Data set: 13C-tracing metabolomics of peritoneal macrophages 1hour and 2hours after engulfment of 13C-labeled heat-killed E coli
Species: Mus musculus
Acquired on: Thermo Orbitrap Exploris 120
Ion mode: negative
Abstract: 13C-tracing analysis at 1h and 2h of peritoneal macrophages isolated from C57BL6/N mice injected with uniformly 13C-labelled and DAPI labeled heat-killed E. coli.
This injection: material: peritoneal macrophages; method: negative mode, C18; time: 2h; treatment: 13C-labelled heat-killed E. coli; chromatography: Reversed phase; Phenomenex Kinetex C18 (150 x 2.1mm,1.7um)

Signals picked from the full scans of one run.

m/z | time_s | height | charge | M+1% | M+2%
145.963 | 2 | 1.5e6 | - | - | -
116.929 | 3 | 1.9e6 | - | - | -
116.929 | 5 | 1.8e6 | - | - | -
145.963 | 10 | 1.5e6 | - | - | -
116.929 | 10 | 1.7e6 | - | - | -
116.929 | 11 | 1.8e6 | - | - | -
234.976 | 12 | 6.2e5 | - | - | -
116.929 | 14 | 1.8e6 | - | - | -
234.976 | 14 | 6.0e5 | - | - | -
234.976 | 17 | 6.1e5 | - | - | -
116.929 | 18 | 1.8e6 | - | - | -
145.963 | 18 | 1.5e6 | - | - | -
234.976 | 18 | 6.2e5 | - | - | -
234.976 | 19 | 6.1e5 | - | - | -
116.929 | 19 | 1.8e6 | - | - | -
145.963 | 21 | 1.4e6 | - | - | -
116.929 | 23 | 1.8e6 | - | - | -
234.976 | 23 | 6.5e5 | - | - | -
116.929 | 28 | 1.8e6 | - | - | -
145.963 | 29 | 1.5e6 | - | - | -
116.929 | 30 | 2.1e6 | - | - | -
234.976 | 30 | 6.4e5 | - | - | -
338.989 | 31 | 2.2e6 | 1 | 7 | 3
348.001 | 31 | 2.1e6 | 1 | 9 | 16
344.006 | 31 | 1.0e6 | 1 | 11 | 12
347.003 | 31 | 1.1e7 | 1 | 9 | 37
184.986 | 31 | 2.7e6 | 1 | 3 | -
352.997 | 31 | 6.3e5 | 1 | 7 | 49
172.998 | 31 | 5.8e5 | 2 | 11 | -
96.960 | 31 | 2.7e6 | - | - | -
133.014 | 31 | 2.4e6 | 1 | 5 | 2
174.041 | 31 | 1.8e6 | 1 | 6 | -
606.075 | 31 | 1.2e6 | 1 | 19 | 6
112.937 | 31 | 1.1e6 | - | - | -
345.003 | 31 | 1.1e6 | 1 | 12 | 6
96.960 | 32 | 3.2e6 | - | - | -
259.022 | 33 | 6.9e6 | 1 | 7 | 2
558.064 | 33 | 2.5e6 | 1 | 16 | 3
145.963 | 33 | 1.8e6 | - | - | -
268.916 | 33 | 1.5e6 | - | - | -
284.911 | 33 | 7.9e5 | - | - | -
358.948 | 33 | 6.6e5 | 1 | 9 | -
126.965 | 33 | 6.5e5 | - | - | -
96.970 | 33 | 6.7e6 | - | - | -
229.012 | 33 | 1.6e6 | 1 | 5 | -
132.030 | 33 | 4.3e6 | 1 | 6 | 2
78.959 | 33 | 2.0e6 | - | - | -
96.970 | 33 | 1.8e7 | - | - | -
191.020 | 33 | 2.2e6 | - | - | -
135.895 | 33 | 8.5e5 | 1 | 13 | -
356.999 | 33 | 7.9e5 | - | - | -
168.991 | 33 | 6.6e5 | - | - | -
233.078 | 33 | 6.4e5 | 1 | 11 | -
146.046 | 34 | 7.3e6 | 1 | 7 | 1
132.030 | 34 | 6.4e6 | 1 | 4 | 1
136.892 | 34 | 4.2e6 | - | - | -
132.946 | 34 | 3.3e6 | - | - | -
184.986 | 34 | 2.6e6 | - | - | -
196.895 | 34 | 2.5e6 | - | - | -
194.947 | 34 | 2.3e6 | - | - | -
176.936 | 34 | 2.0e6 | - | - | -
322.045 | 34 | 1.1e6 | 1 | 13 | -
421.005 | 34 | 8.8e5 | 1 | 12 | -
175.025 | 34 | 1.5e8 | 1 | 7 | 1
324.094 | 34 | 1.0e7 | 1 | 12 | 2
115.004 | 34 | 5.4e6 | 1 | 5 | -
323.029 | 34 | 4.9e6 | 1 | 10 | -
78.959 | 34 | 2.4e6 | - | - | -
308.099 | 34 | 1.5e6 | 1 | 10 | -
195.051 | 34 | 1.3e6 | - | - | -
245.043 | 34 | 9.7e5 | 1 | 7 | -
128.035 | 34 | 8.8e5 | - | - | -
173.009 | 34 | 8.2e5 | - | - | -
168.043 | 34 | 7.8e5 | - | - | -
360.070 | 34 | 6.5e5 | - | - | -
347.040 | 34 | 7.2e6 | 1 | 12 | -
362.051 | 34 | 3.4e6 | 1 | 11 | -
140.012 | 34 | 2.3e6 | - | - | -
195.811 | 34 | 2.2e6 | - | - | -
343.995 | 34 | 2.2e6 | 1 | 8 | -
226.996 | 34 | 1.3e6 | 1 | 9 | 32
445.017 | 34 | 7.8e5 | 1 | 11 | -
208.986 | 34 | 7.6e5 | - | - | -
160.842 | 34 | 7.3e5 | - | - | -
87.009 | 34 | 7.2e5 | - | - | -
242.991 | 34 | 7.2e5 | - | - | -
162.839 | 34 | 6.7e5 | - | - | -
211.001 | 34 | 6.3e5 | - | - | -
132.900 | 34 | 6.1e5 | - | - | -
89.024 | 34 | 7.2e6 | 1 | 4 | 1
191.020 | 34 | 2.3e6 | 1 | 8 | -
153.869 | 34 | 1.7e6 | - | - | -
300.040 | 34 | 1.3e6 | 1 | 11 | -
155.866 | 34 | 1.1e6 | - | - | -
306.077 | 35 | 2.2e7 | 1 | 12 | 4
134.895 | 35 | 1.2e7 | - | - | -
136.892 | 35 | 3.6e6 | - | - | -
153.869 | 35 | 1.6e6 | - | - | -
404.053 | 35 | 7.8e5 | - | - | -
189.040 | 35 | 6.7e5 | - | - | -
80.917 | 35 | 5.9e5 | - | - | -
197.808 | 35 | 3.7e6 | 1 | 2 | 45
166.018 | 35 | 7.1e5 | - | - | -
134.895 | 36 | 6.2e6 | - | - | -
167.021 | 36 | 3.5e6 | - | - | -
96.970 | 36 | 3.8e6 | - | - | -
431.091 | 36 | 1.1e6 | 1 | 10 | 8
104.035 | 36 | 8.6e5 | - | - | -
74.025 | 36 | 6.6e5 | - | - | -
124.007 | 36 | 3.3e7 | 1 | 2 | 5
249.022 | 36 | 4.3e6 | - | - | -
145.963 | 36 | 1.9e6 | - | - | -
145.062 | 36 | 1.8e6 | 1 | 5 | -
88.040 | 36 | 7.9e5 | - | - | -
237.091 | 37 | 6.0e6 | 1 | 7 | 4
271.004 | 37 | 3.2e6 | 1 | 3 | -
346.056 | 37 | 2.3e6 | 1 | 12 | -
181.966 | 37 | 1.0e6 | - | - | -
362.106 | 37 | 8.6e5 | - | - | -
141.017 | 37 | 7.7e6 | - | - | -
215.033 | 37 | 3.3e6 | - | - | -
217.030 | 37 | 1.1e6 | - | - | -
116.929 | 37 | 8.9e5 | - | - | -
179.056 | 37 | 2.2e6 | 1 | 7 | -
181.072 | 37 | 1.4e6 | 1 | 8 | -
191.995 | 37 | 1.2e6 | - | - | -
206.010 | 37 | 1.2e6 | 1 | 5 | 5
116.972 | 37 | 8.6e5 | - | - | -
102.957 | 37 | 8.0e5 | - | - | -
141.017 | 38 | 3.4e7 | 1 | 4 | 1
127.001 | 38 | 1.9e7 | 1 | 3 | 1
112.986 | 38 | 5.3e6 | 1 | 3 | 1
305.023 | 38 | 4.8e6 | 1 | 8 | 2
291.007 | 38 | 4.4e6 | 1 | 6 | 1
223.020 | 38 | 3.4e6 | 1 | 5 | 2
373.010 | 38 | 3.4e6 | 1 | 11 | 2
387.026 | 38 | 2.7e6 | 1 | 13 | -
209.004 | 38 | 2.3e6 | 1 | 5 | -
358.995 | 38 | 2.2e6 | 1 | 8 | 8
276.992 | 38 | 2.1e6 | 1 | 5 | -
455.014 | 38 | 1.5e6 | 1 | 12 | -
440.998 | 38 | 1.1e6 | 1 | 13 | 13
469.029 | 38 | 1.1e6 | 1 | 17 | -
470.988 | 38 | 8.7e5 | 1 | 9 | -
344.979 | 38 | 7.7e5 | 1 | 8 | 25
194.989 | 38 | 7.7e5 | - | - | -
537.017 | 38 | 7.4e5 | - | - | -
523.001 | 38 | 6.5e5 | - | - | -
388.984 | 38 | 1.0e6 | 1 | 11 | -
320.997 | 38 | 9.2e5 | 1 | 10 | 6
142.975 | 38 | 8.9e5 | - | - | -
403.000 | 38 | 8.8e5 | 1 | 12 | 6
306.981 | 38 | 8.4e5 | 1 | 10 | -
374.969 | 38 | 5.9e5 | - | - | -
156.991 | 38 | 1.9e6 | 1 | 5 | 7
112.986 | 39 | 4.6e6 | - | - | -
116.072 | 39 | 1.5e6 | - | - | -
184.059 | 39 | 7.0e5 | - | - | -
267.074 | 39 | 2.2e6 | 1 | 12 | -
243.062 | 39 | 1.4e6 | 1 | 8 | -
173.009 | 39 | 1.3e6 | 1 | 7 | -
151.026 | 39 | 1.2e6 | - | - | -
99.009 | 39 | 9.5e5 | 1 | 4 | -
148.044 | 39 | 8.9e5 | - | - | -
103.040 | 39 | 7.1e5 | - | - | -
129.019 | 39 | 5.8e5 | - | - | -
112.986 | 40 | 5.1e6 | - | - | -
130.087 | 40 | 1.0e6 | 1 | 7 | -
100.934 | 40 | 8.6e5 | - | - | -
96.970 | 40 | 8.2e5 | - | - | -
142.975 | 40 | 7.4e5 | - | - | -
134.047 | 41 | 8.9e5 | 1 | 7 | -
130.944 | 41 | 6.9e5 | - | - | -
141.017 | 41 | 1.9e7 | - | - | -
134.047 | 41 | 9.5e5 | 1 | 7 | -
142.975 | 41 | 6.9e5 | - | - | -
127.001 | 41 | 1.1e7 | - | - | -
99.006 | 41 | 7.5e5 | - | - | -
112.986 | 43 | 3.6e6 | - | - | -
112.986 | 44 | 1.7e6 | - | - | -
116.929 | 44 | 1.7e6 | - | - | -
194.906 | 44 | 5.9e5 | - | - | -
116.929 | 45 | 1.8e6 | - | - | -
194.906 | 45 | 7.1e5 | - | - | -
116.929 | 46 | 1.9e6 | - | - | -
116.929 | 47 | 1.8e6 | - | - | -
234.976 | 49 | 5.9e5 | - | - | -
141.017 | 50 | 6.5e5 | - | - | -
234.976 | 51 | 6.0e5 | - | - | -
116.929 | 52 | 1.8e6 | - | - | -
116.929 | 53 | 1.8e6 | - | - | -
141.017 | 58 | 6.2e5 | - | - | -
116.929 | 60 | 1.7e6 | - | - | -
116.929 | 61 | 1.9e6 | - | - | -
116.929 | 63 | 1.9e6 | - | - | -
116.929 | 66 | 1.9e6 | - | - | -
145.963 | 67 | 1.4e6 | - | - | -
234.976 | 68 | 6.5e5 | - | - | -
116.929 | 71 | 1.8e6 | - | - | -
116.929 | 72 | 1.7e6 | - | - | -
116.929 | 73 | 1.8e6 | - | - | -
116.929 | 78 | 1.8e6 | - | - | -
116.929 | 79 | 1.8e6 | - | - | -
116.929 | 82 | 1.8e6 | - | - | -
116.929 | 85 | 1.8e6 | - | - | -
234.976 | 87 | 6.2e5 | - | - | -
116.929 | 87 | 1.8e6 | - | - | -
234.976 | 88 | 6.1e5 | - | - | -
234.976 | 90 | 6.2e5 | - | - | -
145.963 | 91 | 1.4e6 | - | - | -
116.929 | 91 | 1.8e6 | - | - | -
234.976 | 92 | 6.3e5 | - | - | -
116.929 | 96 | 1.6e6 | - | - | -
141.017 | 96 | 5.8e5 | - | - | -
116.929 | 97 | 1.7e6 | - | - | -
145.963 | 97 | 1.4e6 | - | - | -
116.929 | 101 | 1.5e6 | - | - | -
116.929 | 101 | 1.5e6 | - | - | -
234.976 | 102 | 7.7e5 | - | - | -
203.082 | 102 | 9.5e5 | 1 | 10 | -
103.040 | 103 | 1.1e6 | 1 | 5 | -
171.103 | 105 | 7.4e5 | 1 | 9 | -
116.929 | 105 | 3.6e6 | - | - | -
168.989 | 105 | 1.2e6 | 1 | 3 | -
234.976 | 105 | 8.7e5 | 1 | 6 | 39
235.974 | 105 | 7.1e5 | - | - | -
212.979 | 105 | 5.9e5 | 1 | 5 | -
221.082 | 105 | 2.4e6 | 1 | 13 | -
215.129 | 105 | 1.1e6 | 1 | 12 | -
112.986 | 105 | 5.8e5 | - | - | -
141.017 | 106 | 8.0e5 | - | - | -
241.074 | 106 | 6.0e5 | - | - | -
112.986 | 107 | 7.5e5 | - | - | -
447.187 | 107 | 1.1e6 | 1 | 23 | -
207.106 | 107 | 9.5e5 | - | - | -
248.080 | 108 | 7.4e6 | 2 | 23 | -
497.167 | 108 | 1.0e6 | 1 | 27 | 11
117.929 | 108 | 7.1e5 | - | - | -
185.118 | 108 | 6.7e5 | 1 | 12 | -
353.032 | 108 | 7.3e5 | - | - | -
299.044 | 108 | 3.2e6 | - | - | -
251.096 | 108 | 1.2e6 | 1 | 11 | -
255.088 | 108 | 6.4e5 | 2 | 23 | -
339.003 | 108 | 1.3e6 | - | - | -
141.017 | 108 | 1.1e6 | - | - | -
187.134 | 108 | 1.0e6 | 1 | 10 | -
228.161 | 108 | 8.2e5 | 1 | 12 | -
127.001 | 108 | 7.8e5 | - | - | -
117.929 | 109 | 9.0e5 | - | - | -
301.096 | 109 | 6.7e5 | - | - | -
239.078 | 109 | 3.4e7 | 1 | 7 | 7
285.083 | 109 | 1.4e7 | 1 | 7 | 6
299.099 | 109 | 9.2e6 | - | - | -
275.054 | 109 | 8.1e6 | 1 | 7 | 37
240.077 | 109 | 3.4e6 | 1 | 13 | 6
286.083 | 109 | 1.2e6 | 1 | 19 | 8
443.142 | 109 | 1.1e6 | 1 | 21 | 16
229.145 | 109 | 5.8e5 | 1 | 13 | -
533.224 | 110 | 2.2e6 | 1 | 27 | 6
141.017 | 110 | 1.1e6 | - | - | -
300.098 | 110 | 7.5e5 | 1 | 26 | 9
145.963 | 110 | 1.8e6 | - | - | -
207.106 | 110 | 1.7e6 | - | - | -
221.067 | 110 | 1.1e6 | 1 | 9 | 8
276.054 | 110 | 7.8e5 | - | - | -
300.102 | 110 | 7.4e5 | - | - | -
141.017 | 111 | 1.2e6 | - | - | -
116.929 | 111 | 8.0e6 | - | - | -
117.929 | 111 | 9.5e5 | - | - | -
112.986 | 111 | 8.3e5 | - | - | -
315.181 | 111 | 7.4e5 | 1 | 19 | -
242.176 | 111 | 1.4e7 | 1 | 14 | -
127.001 | 111 | 7.9e5 | - | - | -
619.261 | 112 | 1.3e6 | 1 | 36 | 8
201.150 | 112 | 6.2e5 | 1 | 14 | -
116.929 | 113 | 8.1e6 | - | - | -
243.160 | 113 | 2.2e6 | 1 | 15 | -
253.145 | 113 | 8.6e5 | 1 | 18 | -
345.050 | 113 | 7.0e5 | - | - | -
237.098 | 113 | 1.5e6 | - | - | -
283.104 | 113 | 1.0e6 | 1 | 9 | -
221.121 | 114 | 1.3e7 | - | - | -
141.017 | 114 | 1.2e6 | 1 | 7 | -
161.100 | 114 | 1.1e6 | - | - | -
359.066 | 114 | 6.7e5 | 1 | 14 | -
705.298 | 114 | 7.1e5 | 1 | 42 | 11
222.121 | 114 | 7.1e5 | - | - | -
277.184 | 114 | 2.5e6 | 1 | 15 | 5
619.289 | 115 | 7.0e5 | 1 | 29 | -
297.153 | 115 | 9.8e6 | 1 | 17 | 5
265.148 | 115 | 9.6e6 | 1 | 13 | 4
207.106 | 115 | 2.3e6 | - | - | -
222.125 | 115 | 1.3e6 | 1 | 9 | -
116.929 | 115 | 6.9e6 | - | - | -
215.165 | 115 | 2.0e6 | 1 | 13 | -
213.150 | 116 | 4.1e6 | 1 | 15 | -
141.017 | 116 | 1.3e6 | - | - | -
291.200 | 116 | 1.8e6 | 1 | 14 | 4
199.134 | 116 | 7.7e5 | - | - | -
311.169 | 117 | 2.6e7 | 1 | 18 | 4
279.164 | 117 | 6.7e5 | - | - | -
293.176 | 117 | 6.6e6 | 1 | 18 | -
309.174 | 117 | 2.9e6 | 1 | 14 | -
141.017 | 118 | 1.2e6 | - | - | -
117.929 | 118 | 7.7e5 | - | - | -
366.222 | 118 | 9.5e5 | - | - | -
325.184 | 118 | 2.8e7 | 1 | 19 | 4
353.200 | 118 | 3.0e6 | 1 | 16 | -
145.963 | 118 | 1.8e6 | - | - | -
277.145 | 118 | 1.4e6 | 1 | 17 | -
211.127 | 118 | 1.0e6 | 1 | 12 | -
421.227 | 119 | 6.4e5 | 1 | 26 | -
293.179 | 119 | 1.8e6 | 1 | 15 | 8
509.289 | 119 | 1.2e6 | 1 | 25 | -
397.227 | 119 | 1.2e6 | 1 | 16 | -
366.222 | 119 | 1.0e6 | - | - | -
117.929 | 119 | 8.0e5 | 1 | 12 | -
229.181 | 119 | 7.5e5 | - | - | -
441.253 | 119 | 6.2e5 | - | - | -
339.200 | 120 | 1.5e7 | 1 | 20 | 5
599.320 | 120 | 1.7e6 | 1 | 26 | 5
365.088 | 121 | 3.2e6 | 1 | 16 | 8
351.073 | 121 | 2.0e6 | 1 | 14 | 6
143.108 | 121 | 1.5e6 | 1 | 10 | -
747.566 | 121 | 7.9e5 | - | - | -
337.206 | 121 | 1.2e6 | - | - | -
473.283 | 121 | 1.3e6 | 1 | 27 | -
417.211 | 122 | 8.7e5 | 1 | 33 | -
239.060 | 122 | 4.9e6 | 1 | 6 | 11
223.028 | 122 | 1.9e6 | - | - | -
240.059 | 122 | 7.5e5 | - | - | -
381.232 | 122 | 7.3e5 | - | - | -
141.017 | 123 | 9.7e5 | - | - | -
366.222 | 123 | 1.8e6 | - | - | -
243.197 | 123 | 1.8e6 | 1 | 13 | -
357.123 | 123 | 1.3e6 | - | - | -
239.129 | 124 | 1.5e6 | 1 | 18 | -
429.180 | 124 | 1.4e6 | - | - | -
395.244 | 124 | 6.9e5 | - | - | -
311.117 | 124 | 6.9e5 | - | - | -
366.221 | 124 | 2.0e6 | - | - | -
227.165 | 124 | 7.0e5 | 1 | 17 | -
762.585 | 125 | 9.0e5 | - | - | -
285.207 | 125 | 7.8e5 | - | - | -
765.913 | 125 | 6.2e5 | 2 | 98 | -
145.963 | 126 | 2.1e6 | - | - | -
352.202 | 126 | 8.8e5 | - | - | -
157.123 | 126 | 1.6e7 | 1 | 9 | -
487.419 | 126 | 4.2e6 | 1 | 31 | 4
463.328 | 126 | 1.8e6 | 1 | 20 | -
473.218 | 126 | 5.1e6 | 1 | 28 | 5
459.202 | 126 | 1.8e6 | 1 | 22 | -
449.174 | 126 | 6.7e5 | 1 | 26 | 40
255.197 | 127 | 2.8e6 | 1 | 19 | -
383.175 | 127 | 1.1e6 | 1 | 20 | 15
443.196 | 127 | 7.9e5 | - | - | -
419.151 | 127 | 5.1e6 | - | - | -
211.134 | 127 | 4.2e6 | 1 | 13 | -
761.581 | 127 | 1.6e6 | - | - | -
446.171 | 127 | 1.1e6 | - | - | -
371.138 | 127 | 1.1e6 | - | - | -
366.222 | 127 | 3.6e6 | - | - | -
145.963 | 128 | 2.0e6 | - | - | -
313.239 | 128 | 1.3e6 | 1 | 22 | -
257.212 | 128 | 6.8e5 | - | - | -
80.917 | 128 | 6.1e5 | - | - | -
171.139 | 129 | 1.7e6 | - | - | -
366.221 | 129 | 4.5e6 | - | - | -
389.326 | 129 | 1.5e6 | - | - | -
366.163 | 129 | 7.5e5 | - | - | -
315.254 | 129 | 1.6e7 | 1 | 17 | 2
365.164 | 129 | 7.1e6 | 1 | 11 | -
453.271 | 129 | 4.8e6 | - | - | -
351.231 | 129 | 2.9e6 | 1 | 17 | 29
421.148 | 129 | 2.2e6 | - | - | -
465.307 | 129 | 1.7e6 | 1 | 33 | -
389.273 | 129 | 1.0e6 | 1 | 25 | -
141.017 | 129 | 8.9e5 | - | - | -
269.212 | 129 | 7.8e5 | 1 | 17 | -
225.150 | 129 | 6.2e5 | - | - | -
257.176 | 130 | 2.2e7 | 1 | 15 | -
587.471 | 130 | 5.1e6 | 1 | 36 | 8
563.381 | 130 | 2.0e6 | 1 | 36 | -
428.874 | 130 | 7.7e5 | - | - | -
430.871 | 130 | 7.3e5 | - | - | -
172.142 | 130 | 8.0e5 | - | - | -
367.161 | 130 | 8.3e5 | - | - | -
366.221 | 131 | 4.7e6 | - | - | -
313.079 | 131 | 2.1e6 | - | - | -
611.402 | 131 | 1.3e6 | 1 | 41 | -
171.139 | 131 | 1.9e7 | 1 | 11 | -
501.435 | 131 | 5.9e6 | 1 | 32 | 5
477.344 | 131 | 2.3e6 | 1 | 27 | -
420.153 | 131 | 7.0e5 | - | - | -
411.170 | 131 | 4.2e6 | 1 | 15 | 11
520.394 | 131 | 3.4e6 | - | - | -
454.274 | 131 | 1.2e6 | - | - | -
451.291 | 131 | 1.1e6 | - | - | -
474.388 | 131 | 7.9e5 | - | - | -
375.294 | 132 | 8.4e7 | 1 | 20 | 2
